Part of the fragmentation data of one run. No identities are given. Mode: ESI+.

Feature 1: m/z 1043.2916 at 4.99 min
- high (30-100%): 534.139; 533.139
- mid (5-30%): 535.138
- low (0-5%): 651.416; 617.395; 536.129; 490.150; 453.026; 268.968

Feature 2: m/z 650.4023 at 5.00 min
- high (30-100%): 650.398
- mid (5-30%): 368.170; 350.157; 241.068; 210.148
- low (0-5%): 648.378; 495.268; 477.258; 369.167; 242.073; 239.055; 223.057; 211.154; 100.113

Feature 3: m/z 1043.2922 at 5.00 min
- high (30-100%): 534.142; 533.138
- mid (5-30%): 863.099; 644.642; 537.121; 536.133; 535.141; 474.117; 473.277; 404.150; 338.867; 309.049; 261.140; 210.152

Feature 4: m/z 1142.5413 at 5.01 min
- high (30-100%): 632.389; 533.137
- mid (5-30%): 635.387; 634.391; 633.390; 534.136; 477.264; 350.160
- low (0-5%): 621.278; 549.111; 535.134; 528.728; 478.258; 365.155

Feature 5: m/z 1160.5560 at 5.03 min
- high (30-100%): 651.408; 650.395
- mid (5-30%): 825.487; 730.900; 661.405; 648.365; 565.396; 549.112; 535.130; 534.146; 533.140; 514.369; 368.162; 250.108

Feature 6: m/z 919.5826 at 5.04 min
- high (30-100%): 790.968; 639.380; 633.362; 454.120; 343.140
- mid (5-30%): 733.286; 630.090; 511.273; 445.202; 378.100; 346.112; 330.153; 269.082; 255.093

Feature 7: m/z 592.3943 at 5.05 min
- high (30-100%): 309.203
- mid (5-30%): 457.192; 325.169; 310.207; 296.146; 291.193; 235.130; 210.151; 208.104; 207.101; 184.065; 166.101; 149.092
- low (0-5%): 310.165

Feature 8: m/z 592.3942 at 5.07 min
- high (30-100%): 309.204
- mid (5-30%): 373.686; 337.104; 325.171; 316.655; 310.206; 310.164; 307.153; 296.151; 235.132; 208.106; 207.099; 183.065; 74.009

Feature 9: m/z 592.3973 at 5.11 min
- high (30-100%): 309.204; 207.099
- mid (5-30%): 310.207; 310.168; 235.133
- low (0-5%): 391.263; 323.198; 307.156; 296.150; 291.193; 275.130; 210.151; 209.101; 161.133

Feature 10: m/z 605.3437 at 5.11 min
- high (30-100%): 310.164
- mid (5-30%): 605.340; 584.349; 478.237; 437.259; 421.154; 329.170; 301.250; 210.150; 183.066; 166.084; 156.136; 155.070; 146.134

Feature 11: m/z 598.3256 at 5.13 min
- high (30-100%): 309.205; 207.100
- mid (5-30%): 310.208; 296.148; 235.134; 210.149
- low (0-5%): 583.369; 313.176; 311.210; 297.155; 291.191; 236.136; 208.103; 156.138

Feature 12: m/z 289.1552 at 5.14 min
- high (30-100%): 289.153
- mid (5-30%): 286.769; 280.131; 251.202; 233.195; 229.072; 211.067; 209.112; 197.048; 183.828; 177.027; 174.134; 173.120; 155.103

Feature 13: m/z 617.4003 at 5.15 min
- high (30-100%): 331.185; 210.149
- mid (5-30%): 365.157; 333.196; 332.188; 312.159; 286.164; 229.080; 223.057; 211.153; 210.184; 196.128; 182.156; 166.087

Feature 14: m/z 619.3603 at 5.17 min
- high (30-100%): 619.355; 365.159; 211.153; 210.150
- mid (5-30%): 496.254; 492.259; 366.154; 350.156; 331.185; 265.103; 223.058; 217.075; 211.056; 196.132

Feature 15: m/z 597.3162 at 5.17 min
- high (30-100%): 597.316; 310.204; 309.202; 210.148
- mid (5-30%): 583.351; 551.100; 391.256; 311.159; 310.164; 297.156; 296.145; 235.125; 211.155; 207.099

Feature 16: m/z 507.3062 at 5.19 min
- high (30-100%): 507.305
- mid (5-30%): 487.269; 406.264; 383.280; 355.187; 257.093; 232.124; 211.100; 183.156; 182.876; 182.151; 172.010; 151.076; 100.114

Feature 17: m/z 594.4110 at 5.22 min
- high (30-100%): 309.203; 210.148
- mid (5-30%): 544.764; 435.966; 412.887; 365.680; 323.211; 310.165; 296.149; 211.151; 185.128; 167.097; 166.086; 149.098

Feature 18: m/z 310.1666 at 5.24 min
- high (30-100%): 235.130; 207.101
- mid (5-30%): 310.166; 291.196; 253.019; 249.139; 236.135; 208.102; 195.137; 194.129; 156.142; 155.069; 149.094; 121.061

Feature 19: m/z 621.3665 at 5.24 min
- high (30-100%): 619.357; 365.157
- mid (5-30%): 621.365; 618.371; 492.257; 366.161; 223.057; 211.156; 211.057; 210.149
- low (0-5%): 478.244; 265.105; 232.127; 212.154

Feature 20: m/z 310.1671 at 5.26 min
- high (30-100%): 235.130; 207.099
- mid (5-30%): 310.167; 307.154; 291.191; 268.225; 236.135; 233.192; 223.130; 194.130; 183.064; 166.100; 155.071; 121.060

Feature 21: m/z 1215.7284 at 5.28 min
- high (30-100%): 620.358; 619.356
- mid (5-30%): 998.165; 942.398; 854.089; 650.405; 637.310; 632.393; 622.363; 621.369; 614.057; 604.727; 311.163; 100.117

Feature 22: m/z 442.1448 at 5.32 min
- high (30-100%): 442.144; 406.166
- mid (5-30%): 439.084; 408.164; 398.170; 376.075; 328.372; 255.065; 251.204; 234.063; 221.037; 212.073; 198.057; 184.044

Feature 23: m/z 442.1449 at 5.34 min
- high (30-100%): 442.142; 406.165
- mid (5-30%): 407.165; 403.710; 396.163; 234.056; 212.070; 206.027; 198.063; 171.103; 140.110; 125.062; 121.098; 113.020

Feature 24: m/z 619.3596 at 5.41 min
- high (30-100%): 619.357; 365.156; 211.151; 210.149
- mid (5-30%): 550.375; 496.252; 492.250; 366.161; 265.105; 223.061; 212.063; 211.060; 156.139; 100.113

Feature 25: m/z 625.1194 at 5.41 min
- high (30-100%): 328.176; 310.165; 210.151
- mid (5-30%): 625.115; 623.346; 621.356; 610.411; 383.070; 326.156; 300.184; 211.150; 184.043; 156.140; 100.112

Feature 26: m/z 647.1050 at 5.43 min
- high (30-100%): 477.254; 454.101; 350.156; 241.068; 223.057; 213.072; 210.167; 210.148
- mid (5-30%): 550.388; 368.167; 340.167; 225.071; 224.162; 200.175

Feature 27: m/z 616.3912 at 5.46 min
- high (30-100%): 210.149
- mid (5-30%): 365.157; 312.171; 311.168; 310.163; 211.152
- low (0-5%): 313.172; 155.073; 100.111

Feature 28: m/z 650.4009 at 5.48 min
- high (30-100%): 650.397
- mid (5-30%): 648.364; 647.106; 613.128; 612.140; 611.123; 454.104; 369.170; 368.169; 350.155; 241.068; 223.059; 213.071; 210.148

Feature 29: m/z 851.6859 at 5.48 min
- high (30-100%): 310.163
- mid (5-30%): 611.406; 610.394; 311.169; 301.250; 283.173; 282.173; 269.046; 229.078; 210.145; 183.066; 156.138; 155.072; 100.113

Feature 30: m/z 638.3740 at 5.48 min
- high (30-100%): 638.370; 635.397; 634.394; 383.169; 210.150
- mid (5-30%): 636.402; 510.267; 365.157; 241.072; 225.072; 224.059; 223.060; 212.156; 211.151

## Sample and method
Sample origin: Cyanobacteria
Instrument: maXis
Preparation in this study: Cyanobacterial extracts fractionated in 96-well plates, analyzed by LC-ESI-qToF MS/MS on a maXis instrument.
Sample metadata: method: LC-ESI-qToF MS/MS, maXis
Data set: Cyanobacteria
